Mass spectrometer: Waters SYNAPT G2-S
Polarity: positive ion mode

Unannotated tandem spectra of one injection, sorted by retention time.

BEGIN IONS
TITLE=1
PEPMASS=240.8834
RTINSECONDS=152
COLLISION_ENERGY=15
132.906 999
140.962 518
150.917 624
151.892 767
156.891 566
157.869 357
160.911 518
167.874 315
172.858 553
172.866 892
178.964 589
193.978 518
206.905 660
235.218 749
END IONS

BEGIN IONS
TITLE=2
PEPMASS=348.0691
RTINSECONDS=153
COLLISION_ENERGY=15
136.063 139
148.063 104
172.866 104
186.919 110
204.832 999
221.973 123
222.843 202
223.876 123
226.073 98
266.837 104
269.839 139
289.850 101
311.793 120
311.837 151
END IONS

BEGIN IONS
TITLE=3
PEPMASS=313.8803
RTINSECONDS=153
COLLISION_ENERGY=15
145.904 446
171.857 707
175.830 507
188.829 430
189.865 488
189.871 421
202.083 492
205.882 507
206.839 476
208.867 999
210.876 661
253.902 430
255.874 815
267.891 430
END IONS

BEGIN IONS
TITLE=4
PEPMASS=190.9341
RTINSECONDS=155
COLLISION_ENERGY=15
107.048 758
107.886 112
112.966 152
132.903 999
135.046 158
147.027 183
175.917 144
END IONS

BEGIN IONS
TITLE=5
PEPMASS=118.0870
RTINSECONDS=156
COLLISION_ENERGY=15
118.085 999
END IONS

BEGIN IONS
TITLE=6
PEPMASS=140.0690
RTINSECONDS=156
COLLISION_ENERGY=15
102.995 999
END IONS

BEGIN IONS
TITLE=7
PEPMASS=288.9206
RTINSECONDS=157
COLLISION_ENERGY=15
142.869 595
159.876 928
162.863 975
162.879 667
171.862 571
189.864 999
209.874 595
210.872 837
211.874 904
232.837 585
233.864 856
238.874 761
251.912 904
262.942 595
END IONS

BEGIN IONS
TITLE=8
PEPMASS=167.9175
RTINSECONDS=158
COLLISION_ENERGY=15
111.891 956
114.894 912
125.050 608
137.113 825
153.035 999
END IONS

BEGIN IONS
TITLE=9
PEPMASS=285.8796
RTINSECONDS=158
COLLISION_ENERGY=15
128.873 288
163.850 161
192.872 366
193.875 148
195.884 140
196.859 126
204.909 192
209.874 999
210.872 428
211.869 209
227.884 431
229.887 192
250.903 227
252.946 148
END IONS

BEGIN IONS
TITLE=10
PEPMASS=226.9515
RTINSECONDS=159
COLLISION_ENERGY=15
132.903 376
135.927 198
136.919 188
148.907 188
149.907 999
150.073 317
151.923 455
156.891 445
166.932 188
167.920 702
168.923 158
185.078 287
185.931 198
192.981 425
END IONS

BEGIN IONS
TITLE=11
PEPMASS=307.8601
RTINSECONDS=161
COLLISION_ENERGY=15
140.958 98
173.885 69
192.870 87
207.880 64
209.868 165
209.876 999
210.869 142
210.878 270
217.850 101
227.882 418
231.822 98
249.885 67
250.901 388
268.916 113
END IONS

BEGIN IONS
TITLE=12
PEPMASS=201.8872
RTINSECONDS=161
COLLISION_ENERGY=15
107.087 390
116.018 280
117.050 300
118.918 500
125.126 340
140.971 999
144.870 337
144.885 399
149.904 420
153.911 579
167.917 619
175.034 599
END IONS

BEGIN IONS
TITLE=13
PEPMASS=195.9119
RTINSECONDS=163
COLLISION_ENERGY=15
107.850 373
108.054 421
120.955 488
128.965 437
132.068 510
134.901 466
136.893 621
138.952 732
138.965 710
140.959 999
153.910 466
154.081 510
154.975 577
177.926 333
END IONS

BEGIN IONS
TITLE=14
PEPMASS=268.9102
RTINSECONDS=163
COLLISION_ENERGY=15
132.907 960
135.000 464
148.134 783
154.968 960
163.904 450
168.925 490
180.903 411
189.865 490
192.870 823
197.096 705
206.940 470
209.881 515
210.877 999
260.040 411
END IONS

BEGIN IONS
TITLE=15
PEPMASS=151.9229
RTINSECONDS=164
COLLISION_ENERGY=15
113.965 679
118.922 999
END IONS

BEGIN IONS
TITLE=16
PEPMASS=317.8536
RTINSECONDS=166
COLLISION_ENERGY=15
102.930 453
122.944 780
148.062 531
150.031 421
170.863 467
172.935 421
191.839 578
230.887 437
233.839 999
272.717 531
279.847 421
290.903 515
301.197 437
311.761 468
END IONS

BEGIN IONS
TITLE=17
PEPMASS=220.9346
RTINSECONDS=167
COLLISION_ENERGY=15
119.961 234
120.021 234
132.903 617
133.912 999
134.891 234
138.914 604
138.963 234
141.056 222
142.066 281
150.966 222
151.919 234
151.927 296
191.004 617
207.034 333
END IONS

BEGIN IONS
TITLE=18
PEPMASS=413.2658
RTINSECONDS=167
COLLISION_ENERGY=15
176.887 445
254.859 489
261.789 848
265.814 999
270.810 747
288.793 431
302.845 417
306.813 503
311.085 589
334.356 589
343.811 532
353.770 575
354.758 460
356.937 589
END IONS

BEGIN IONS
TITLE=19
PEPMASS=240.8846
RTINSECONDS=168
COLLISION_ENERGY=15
115.966 651
120.957 651
132.908 976
133.914 720
134.920 743
134.994 441
154.926 558
156.183 859
167.916 511
169.936 581
204.907 465
205.863 511
222.893 532
228.086 999
END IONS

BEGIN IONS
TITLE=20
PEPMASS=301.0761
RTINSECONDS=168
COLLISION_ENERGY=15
101.108 311
111.894 268
127.864 219
131.880 177
157.028 233
160.875 191
172.874 163
191.864 262
192.870 170
205.884 205
209.874 999
219.130 163
222.923 177
256.997 170
END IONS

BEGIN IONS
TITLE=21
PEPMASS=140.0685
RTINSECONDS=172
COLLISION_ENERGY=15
100.960 999
107.075 477
121.041 343
END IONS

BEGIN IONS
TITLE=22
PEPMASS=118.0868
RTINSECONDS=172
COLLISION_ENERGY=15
107.923 999
END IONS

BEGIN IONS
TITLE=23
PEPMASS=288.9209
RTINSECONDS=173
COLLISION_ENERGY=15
112.901 559
144.974 717
159.031 455
160.900 507
189.868 524
206.902 857
211.879 805
211.887 470
212.870 919
229.885 999
233.210 559
235.859 682
269.741 926
269.790 472
END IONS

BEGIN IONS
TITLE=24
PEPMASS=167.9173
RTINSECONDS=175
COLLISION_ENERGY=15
105.818 999
114.351 656
122.510 687
130.965 842
133.904 468
END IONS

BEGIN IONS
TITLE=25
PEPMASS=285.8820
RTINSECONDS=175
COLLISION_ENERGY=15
160.919 110
172.971 143
173.044 126
192.874 108
209.872 999
209.877 495
210.872 99
210.879 131
211.875 174
212.873 222
227.884 100
227.894 264
247.878 131
247.887 161
END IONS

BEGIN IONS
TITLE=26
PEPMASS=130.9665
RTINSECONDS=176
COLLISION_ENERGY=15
113.053 999
END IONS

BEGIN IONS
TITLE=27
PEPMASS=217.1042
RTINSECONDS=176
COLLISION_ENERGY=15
111.894 520
116.918 354
121.099 479
126.983 333
128.063 458
132.908 999
140.911 749
142.911 541
149.937 458
151.923 375
162.921 437
178.908 541
199.029 395
206.849 500
END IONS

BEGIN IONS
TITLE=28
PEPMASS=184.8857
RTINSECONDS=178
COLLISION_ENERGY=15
100.956 500
112.034 425
122.955 899
129.901 799
132.960 400
138.967 448
138.990 999
161.085 497
168.915 450
END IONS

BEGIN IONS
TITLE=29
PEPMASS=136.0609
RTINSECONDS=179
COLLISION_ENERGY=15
110.037 999
END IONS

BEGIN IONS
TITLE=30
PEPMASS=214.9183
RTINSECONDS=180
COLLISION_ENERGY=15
100.068 529
112.927 509
112.992 465
116.930 509
132.906 529
133.910 446
134.904 646
139.922 646
140.920 764
144.080 509
169.068 744
174.034 607
180.918 470
198.133 999
END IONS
